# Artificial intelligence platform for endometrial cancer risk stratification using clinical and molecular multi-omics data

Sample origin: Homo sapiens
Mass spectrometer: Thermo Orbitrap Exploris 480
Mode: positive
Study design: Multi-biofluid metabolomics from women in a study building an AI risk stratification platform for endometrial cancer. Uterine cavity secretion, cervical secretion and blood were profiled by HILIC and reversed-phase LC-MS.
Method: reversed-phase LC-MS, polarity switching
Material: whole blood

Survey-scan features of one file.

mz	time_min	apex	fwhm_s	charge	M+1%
457.232	8.06	3.6e6	5	1	27
586.453	8.06	3.0e6	4	-	-
476.313	8.06	2.8e6	5	-	-
532.280	8.06	2.6e6	5	1	19
996.705	8.06	1.8e6	3	-	-
1009.622	8.06	1.3e6	3	-	-
600.468	8.06	1.2e6	11	1	43
678.478	8.06	1.0e6	6	-	-
1040.729	8.06	7.7e5	3	-	-
492.308	8.06	7.7e5	3	-	-
606.296	8.07	3.6e6	3	1	28
550.329	8.07	2.8e6	4	-	-
1083.639	8.07	1.7e6	3	-	-
498.856	8.07	1.1e6	3	-	-
675.299	8.07	9.8e5	4	1	48
445.294	8.07	8.3e5	3	-	-
87.044	8.07	5.1e5	4	-	-
1135.672	8.09	6.0e6	3	1	74
1111.672	8.09	5.4e6	3	1	80
531.248	8.09	4.5e6	3	1	30
626.393	8.09	1.8e6	3	-	-
249.185	8.09	7.1e5	7	-	-
115.136	8.09	6.9e5	3	-	-
367.284	8.09	6.1e5	4	-	-
688.520	8.09	5.9e5	11	-	-
485.355	8.10	4.8e6	4	2	61
987.640	8.10	4.6e6	5	1	58
952.677	8.10	1.9e6	4	1	61
634.452	8.10	1.8e6	4	-	-
74.097	8.10	1.8e6	74	-	-
556.442	8.10	1.7e6	10	-	-
476.842	8.10	1.4e6	3	-	-
145.134	8.10	1.2e6	56	-	-
477.318	8.10	1.1e6	5	-	-
552.377	8.10	1.0e6	5	-	-
760.582	8.10	6.5e5	7	-	-
101.116	8.10	5.7e5	7	-	-
303.232	8.10	5.6e5	6	-	-
808.584	8.11	1.5e6	9	-	-
299.062	8.11	1.4e6	5	-	-
282.279	8.11	1.0e6	5	-	-
143.162	8.11	4.3e5	13	-	-
76.076	8.12	5.9e6	19	-	-
463.343	8.12	4.5e6	4	1	26
908.651	8.12	3.8e6	3	1	48
578.392	8.12	3.1e6	3	-	-
1031.667	8.12	2.9e6	3	-	-
1035.638	8.12	2.0e6	3	-	-
103.095	8.12	1.1e6	48	-	-
502.329	8.13	4.7e6	4	-	-
534.316	8.13	3.0e6	3	-	-
186.185	8.13	2.9e6	3	-	-
454.829	8.13	1.8e6	4	-	-
590.426	8.13	1.7e6	3	-	-
783.572	8.13	1.5e6	21	-	-
125.000	8.13	1.5e6	6	-	-
117.139	8.13	1.2e6	34	-	-
504.306	8.13	1.0e6	4	-	-
513.418	8.13	7.5e5	4	-	-
441.330	8.14	2.3e6	4	-	-
432.817	8.14	1.1e6	3	-	-
119.120	8.14	6.8e5	7	-	-
498.400	8.15	3.8e6	3	-	-
508.282	8.15	3.0e6	2	-	-
441.831	8.15	2.2e6	3	-	-
1055.668	8.15	1.9e6	3	-	-
101.120	8.15	1.6e6	21	-	-
452.277	8.15	1.4e6	3	-	-
131.118	8.15	9.0e5	22	-	-
159.149	8.15	7.3e5	18	-	-
602.392	8.16	5.2e6	3	-	-
661.455	8.16	5.0e6	3	-	-
582.295	8.16	4.4e6	3	-	-
385.274	8.16	4.2e6	8	-	-
1109.654	8.16	3.6e6	3	1	59
1069.627	8.16	3.2e6	3	-	-
120.853	8.16	2.7e6	4	-	-
572.334	8.16	2.3e6	3	-	-
512.415	8.16	2.0e6	7	-	-
546.401	8.16	1.8e6	3	-	-
675.472	8.16	1.6e6	3	-	-
136.086	8.16	1.6e6	3	-	-
746.562	8.16	1.5e6	4	-	-
258.243	8.16	1.4e6	3	-	-
114.128	8.16	1.4e6	34	-	-
130.123	8.16	1.1e6	30	-	-
236.242	8.16	9.8e5	9	-	-
103.125	8.16	9.3e5	44	-	-
133.135	8.16	5.2e5	5	-	-
249.254	8.17	5.8e6	57	-	-
84.081	8.17	3.4e6	53	-	-
419.316	8.17	2.4e6	4	-	-
157.170	8.17	1.5e6	19	-	-
346.331	8.19	3.9e6	4	-	-
454.374	8.19	3.7e6	3	-	-
1085.653	8.19	2.8e6	5	-	-
468.389	8.19	2.4e6	9	-	-
118.187	8.20	2.7e6	3	-	-
454.329	8.20	2.3e6	3	-	-
424.362	8.20	1.6e6	9	-	-
781.527	8.21	2.9e6	3	-	-
651.471	8.22	6.0e6	4	1	46
115.743	8.22	3.9e6	3	-	-
130.086	8.22	3.1e6	5	-	-
258.111	8.22	1.9e6	5	-	-
380.256	8.23	3.5e6	6	-	-
410.348	8.23	1.9e6	3	-	-
1041.605	8.23	1.8e6	4	-	-
623.439	8.23	1.7e6	4	-	-
919.674	8.24	5.5e6	2	-	-
737.502	8.24	3.3e6	3	-	-
702.536	8.24	2.5e6	9	1	39
87.100	8.24	1.3e6	27	-	-
1021.627	8.25	4.7e6	5	-	-
361.274	8.25	3.7e6	5	-	-
264.269	8.25	3.4e6	5	-	-
484.281	8.25	2.8e6	3	-	-
101.107	8.26	1.3e6	9	-	-
693.475	8.27	3.3e6	3	1	37
341.268	8.27	9.0e5	5	-	-
658.509	8.29	3.3e6	7	1	38
979.577	8.29	1.9e6	3	-	-
103.125	8.29	1.1e6	8	-	-
349.295	8.29	1.1e6	4	-	-
447.346	8.29	1.0e6	7	-	-
130.123	8.29	9.0e5	11	-	-
492.308	8.29	4.9e5	3	-	-
614.483	8.30	4.7e6	8	1	42
997.624	8.30	3.5e6	3	1	46
480.345	8.30	2.9e6	5	1	35
1019.607	8.30	1.3e6	3	-	-
200.164	8.30	1.0e6	7	-	-
282.279	8.30	6.7e5	5	-	-
306.279	8.31	3.4e6	4	1	22
457.232	8.31	3.3e6	5	1	37
783.572	8.31	2.0e6	8	-	-
627.467	8.31	1.7e6	3	-	-
977.558	8.31	1.7e6	3	-	-
71.611	8.31	1.4e6	3	-	-
685.520	8.31	8.4e5	3	-	-
567.325	8.31	6.4e5	5	-	-
649.449	8.32	5.0e6	3	1	32
522.256	8.32	2.7e6	5	1	28
476.373	8.32	1.8e6	3	-	-
288.290	8.32	1.4e6	9	-	-
665.422	8.32	1.0e6	3	-	-
263.237	8.32	7.3e5	4	-	-
249.185	8.32	6.9e5	4	-	-
221.222	8.32	6.8e5	5	-	-
570.457	8.33	5.4e6	9	1	34
389.268	8.33	9.2e5	5	-	-
616.177	8.33	9.1e5	5	-	-
279.232	8.33	8.2e5	7	-	-
159.149	8.33	6.9e5	7	-	-
239.149	8.33	6.1e5	3	-	-
144.175	8.33	5.7e5	7	-	-
530.321	8.34	5.3e6	3	1	22
382.441	8.34	3.1e6	9	1	31
484.320	8.34	2.7e6	3	-	-
583.441	8.34	2.3e6	3	-	-
116.143	8.34	1.6e6	74	-	-
621.397	8.34	1.5e6	3	-	-
531.386	8.34	1.2e6	9	-	-
440.331	8.34	1.1e6	3	-	-
641.493	8.34	9.4e5	3	-	-
461.325	8.34	6.5e5	5	-	-
427.321	8.34	6.5e5	3	-	-
750.544	8.34	5.1e5	3	-	-
76.076	8.35	5.9e6	10	-	-
346.009	8.35	1.8e6	5	-	-
485.324	8.35	1.6e6	3	-	-
101.120	8.35	1.6e6	14	-	-
117.102	8.35	1.2e6	13	-	-
445.331	8.35	1.1e6	7	-	-
367.284	8.35	8.9e5	3	-	-
277.216	8.35	7.7e5	5	-	-
509.264	8.36	3.6e6	2	-	-
144.138	8.36	1.5e6	39	-	-
592.337	8.38	3.1e6	3	-	-
528.344	8.38	2.5e6	3	1	39
483.409	8.38	1.7e6	9	-	-
539.415	8.39	4.4e6	3	1	33
1063.670	8.39	1.8e6	4	-	-
73.076	8.39	1.7e6	31	-	-
1003.670	8.39	1.6e6	6	-	-
115.744	8.39	1.2e6	3	-	-
145.133	8.39	1.2e6	15	-	-
75.063	8.39	1.1e6	15	-	-
83.086	8.39	8.2e5	9	-	-
921.689	8.40	2.1e6	4	-	-
98.984	8.40	1.9e6	5	-	-
226.120	8.40	1.9e6	4	-	-
577.371	8.40	1.6e6	4	-	-
115.136	8.40	7.7e5	11	-	-
124.084	8.40	7.2e5	5	-	-
482.405	8.41	5.7e6	8	-	-
110.298	8.41	5.1e6	3	-	-
627.470	8.41	4.3e6	3	-	-
125.000	8.41	3.7e6	5	-	-
496.400	8.41	1.8e6	3	-	-
147.157	8.41	1.4e6	15	-	-
599.440	8.41	1.1e6	3	-	-
653.464	8.41	1.1e6	4	-	-
277.285	8.41	6.8e5	11	-	-
143.162	8.41	6.6e5	11	-	-
143.154	8.41	6.0e5	11	-	-
421.352	8.43	2.3e6	7	-	-
533.344	8.43	2.2e6	3	-	-
159.157	8.43	1.6e6	13	-	-
114.128	8.43	1.4e6	13	-	-
130.159	8.43	8.8e5	12	-	-
760.579	8.43	7.9e5	4	-	-
506.360	8.44	5.6e6	4	1	29
465.378	8.44	1.5e6	7	-	-
131.118	8.44	9.9e5	12	-	-
83.060	8.44	8.9e5	11	-	-
631.450	8.44	8.9e5	3	-	-
90.091	8.45	5.9e6	36	-	-
452.372	8.45	4.9e6	3	-	-
782.569	8.45	4.4e6	13	-	-
542.322	8.45	2.8e6	3	-	-
443.334	8.45	2.5e6	5	-	-
808.585	8.45	2.4e6	6	1	52
447.346	8.45	1.9e6	3	-	-
487.360	8.45	1.8e6	9	-	-
534.353	8.45	1.3e6	3	-	-
288.290	8.45	1.2e6	3	-	-
465.358	8.45	5.3e5	3	-	-
438.379	8.46	4.4e6	7	-	-
784.584	8.46	2.9e6	4	1	45
758.568	8.46	1.6e6	10	1	55
421.332	8.46	9.8e5	7	-	-
790.589	8.46	8.3e5	7	-	-
399.308	8.47	1.5e6	3	-	-
110.409	8.49	3.2e6	3	-	-
615.459	8.50	1.9e6	5	-	-
459.248	8.51	4.9e6	11	1	27
377.326	8.51	1.8e6	12	-	-
599.439	8.52	4.4e6	5	-	-
124.086	8.52	3.4e6	5	-	-
258.110	8.52	2.7e6	8	-	-
247.921	8.52	1.3e6	4	-	-
429.319	8.53	5.0e6	3	-	-
1067.701	8.53	3.7e6	4	-	-
535.298	8.53	2.7e6	6	-	-
554.392	8.54	5.5e6	7	1	41
394.353	8.54	1.8e6	3	-	-
658.509	8.56	1.9e6	5	-	-
113.077	8.57	5.9e6	5	-	-
113.189	8.57	3.2e6	4	-	-
1039.670	8.57	2.3e6	6	-	-
113.300	8.57	1.2e6	3	-	-
499.371	8.58	1.8e6	5	-	-
382.441	8.58	1.6e6	4	-	-
116.079	8.60	5.0e6	3	-	-
485.263	8.60	3.0e6	7	-	-
625.454	8.60	1.9e6	3	-	-
130.589	8.60	1.8e6	4	-	-
116.191	8.60	1.8e6	2	-	-
1042.690	8.60	1.4e6	5	-	-
143.154	8.60	8.8e5	23	-	-
313.274	8.61	3.5e6	5	-	-
1065.687	8.61	2.9e6	6	1	59
975.640	8.61	1.8e6	5	1	62
436.281	8.61	1.8e6	3	-	-
336.311	8.62	3.4e6	3	-	-
614.484	8.62	1.7e6	7	-	-
151.096	8.62	1.6e6	3	-	-
936.683	8.62	1.3e6	3	-	-
1040.672	8.62	1.2e6	5	-	-
530.325	8.63	1.5e6	3	-	-
598.386	8.63	1.4e6	5	-	-
476.275	8.63	1.2e6	3	-	-
352.308	8.63	9.8e5	5	-	-
892.657	8.64	2.8e6	3	1	53
413.305	8.64	2.0e6	3	-	-
677.450	8.64	1.8e6	3	1	38
455.346	8.64	1.3e6	4	-	-
570.457	8.65	2.1e6	7	1	34
818.606	8.65	1.1e6	7	-	-
463.341	8.65	9.7e5	17	-	-
140.105	8.65	5.2e5	7	-	-
460.252	8.65	4.4e5	5	-	-
809.589	8.66	1.4e6	18	-	-
426.357	8.66	1.3e6	13	-	-
842.636	8.66	1.2e6	4	-	-
236.242	8.66	7.7e5	10	-	-
502.290	8.67	5.1e6	4	1	30
848.630	8.67	3.3e6	4	1	52
1069.719	8.67	3.3e6	4	1	61
462.298	8.67	2.7e6	4	1	29
1031.703	8.67	2.6e6	5	1	62
465.358	8.67	2.4e6	11	1	40
336.326	8.67	2.2e6	3	-	-
429.336	8.67	1.8e6	9	1	30
1001.655	8.67	1.6e6	3	-	-
445.331	8.67	1.4e6	6	-	-
308.295	8.67	1.2e6	3	-	-
221.154	8.67	1.0e6	6	-	-
324.290	8.67	1.0e6	3	-	-
83.086	8.67	9.5e5	6	-	-
433.331	8.67	8.9e5	16	-	-
319.299	8.67	7.7e5	3	-	-
487.339	8.67	7.6e5	9	-	-
494.324	8.67	6.2e5	5	-	-
530.360	8.67	6.2e5	4	-	-
427.321	8.67	6.1e5	5	-	-
570.353	8.69	5.2e6	4	1	28
521.420	8.69	3.7e6	3	-	-
447.347	8.69	3.2e6	10	1	33
352.321	8.69	3.1e6	4	-	-
526.431	8.69	2.2e6	5	1	50
335.294	8.69	9.5e5	5	-	-
1057.718	8.69	9.0e5	3	-	-
297.240	8.69	8.5e5	3	-	-
410.374	8.69	7.4e5	4	-	-
768.590	8.69	6.3e5	19	-	-
568.340	8.69	5.3e5	4	-	-
268.999	8.69	4.1e5	12	-	-
509.335	8.70	4.0e6	5	-	-
808.584	8.70	2.6e6	22	-	-
438.379	8.70	1.1e6	7	-	-
804.604	8.71	5.6e6	3	1	42
1001.694	8.71	3.0e6	3	1	65
421.332	8.71	7.6e5	7	-	-
132.144	8.71	7.6e5	11	-	-
377.341	8.71	6.5e5	3	-	-
443.334	8.71	5.5e5	11	-	-
959.685	8.72	3.2e6	3	-	-
1027.709	8.72	7.5e5	3	-	-
143.162	8.72	5.8e5	21	-	-
465.376	8.72	4.9e5	7	-	-
975.678	8.73	4.8e6	3	1	62
806.567	8.73	2.6e6	16	1	48
443.253	8.73	9.3e5	3	-	-
249.185	8.73	8.2e5	16	-	-
114.091	8.73	5.9e5	5	-	-
205.159	8.73	5.7e5	15	-	-
784.535	8.73	5.7e5	5	-	-
761.580	8.74	4.3e6	5	1	27
961.697	8.74	3.0e6	3	1	60
331.263	8.74	6.1e5	10	-	-
280.264	8.75	3.2e6	3	1	15
989.692	8.75	1.7e6	5	1	70
445.269	8.75	1.3e6	4	-	-
102.135	8.75	5.3e5	8	-	-
977.691	8.76	4.5e6	4	1	61
963.712	8.76	3.3e6	3	1	57
492.344	8.76	1.7e6	4	-	-
473.263	8.76	1.4e6	3	-	-
493.349	8.76	9.1e5	3	-	-
520.317	8.76	7.6e5	4	-	-
1005.685	8.77	3.7e6	4	1	61
1019.702	8.77	3.5e6	3	1	77
734.562	8.77	1.4e6	5	-	-
548.311	8.77	1.2e6	3	-	-
304.285	8.77	9.6e5	17	-	-
346.009	8.77	9.1e5	20	-	-
351.323	8.77	7.9e5	5	-	-
573.451	8.77	5.2e5	4	-	-
536.401	8.77	4.4e5	3	-	-
79.617	8.77	4.1e5	3	-	-
528.342	8.78	8.5e5	3	-	-
627.292	8.78	5.7e5	3	-	-
403.357	8.80	3.8e6	5	1	34
449.362	8.80	3.6e6	7	1	34
574.387	8.80	1.3e6	3	-	-
413.341	8.80	9.3e5	19	-	-
494.391	8.80	6.6e5	8	-	-
499.377	8.80	6.3e5	11	-	-
87.288	8.80	6.3e5	19	-	-
399.307	8.80	5.1e5	6	-	-
431.352	8.81	2.4e6	9	1	41
1003.708	8.81	2.3e6	7	1	69
489.355	8.81	1.7e6	8	1	37
87.177	8.81	1.4e6	20	-	-
1017.731	8.81	1.3e6	3	-	-
677.481	8.81	1.1e6	3	-	-
989.728	8.81	7.6e5	3	-	-
1015.745	8.82	2.0e6	3	-	-
277.216	8.82	1.7e6	7	-	-
223.169	8.82	1.4e6	16	-	-
1029.724	8.82	1.1e6	3	-	-
471.284	8.82	1.1e6	3	-	-
541.387	8.82	9.5e5	3	-	-
266.284	8.82	8.3e5	3	-	-
415.320	8.82	6.6e5	10	-	-
483.383	8.82	6.4e5	11	-	-
706.538	8.82	5.9e5	5	-	-
783.572	8.83	3.2e6	22	-	-
733.557	8.83	2.6e6	20	-	-
460.279	8.83	9.7e5	3	-	-
119.120	8.83	6.8e5	18	-	-
792.551	8.83	5.7e5	7	-	-
658.510	8.83	5.2e5	10	-	-
633.454	8.84	1.9e6	3	-	-
468.308	8.84	1.6e6	3	-	-
515.371	8.84	8.4e5	12	-	-
393.300	8.84	6.5e5	9	-	-
228.196	8.84	6.2e5	8	-	-
